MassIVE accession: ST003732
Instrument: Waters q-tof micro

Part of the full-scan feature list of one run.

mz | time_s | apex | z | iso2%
1128.049 | 570 | 1.5e3 | - | -
1177.081 | 571 | 2.0e3 | 1 | 56
1152.045 | 571 | 1.4e3 | - | -
1130.010 | 571 | 3.5e3 | - | -
1145.980 | 571 | 2.6e3 | - | -
1128.069 | 571 | 1.4e3 | - | -
1125.052 | 571 | 9.2e3 | 1 | -
1152.074 | 571 | 3.3e3 | 1 | -
722.511 | 571 | 2.2e3 | - | -
1079.968 | 571 | 1.6e3 | - | -
1171.992 | 571 | 1.5e3 | - | -
1103.993 | 571 | 7.6e3 | 1 | 32
1140.060 | 571 | 2.5e3 | 1 | -
1106.016 | 571 | 1.8e3 | - | -
1119.965 | 572 | 6.3e3 | 1 | -
1151.067 | 572 | 3.8e3 | - | -
1131.013 | 572 | 2.6e3 | 1 | 12
1127.059 | 572 | 3.8e3 | - | -
1102.048 | 572 | 2.9e3 | - | -
1146.983 | 572 | 2.8e3 | - | -
1077.977 | 572 | 1.0e4 | 1 | 29
1093.951 | 572 | 8.2e3 | 1 | 40
1114.052 | 572 | 3.5e3 | 1 | -
430.915 | 572 | 1.5e3 | - | -
950.950 | 573 | 1.6e3 | 1 | 29
1177.102 | 573 | 2.1e3 | - | -
1051.961 | 573 | 6.0e3 | 1 | -
1067.934 | 573 | 3.9e3 | 1 | 41
664.457 | 573 | 2.4e3 | - | -
1146.969 | 573 | 1.5e3 | - | -
288.921 | 574 | 1.4e3 | - | -
1177.080 | 574 | 2.1e3 | 1 | -
1113.051 | 576 | 3.1e3 | - | -
935.799 | 576 | 2.6e3 | - | -
945.854 | 576 | 1.4e3 | - | -
962.811 | 576 | 1.4e3 | 1 | -
914.870 | 576 | 9.3e3 | 1 | 28
909.788 | 576 | 2.2e3 | 1 | 24
919.818 | 576 | 2.1e3 | 1 | -
301.141 | 576 | 1.9e3 | - | -
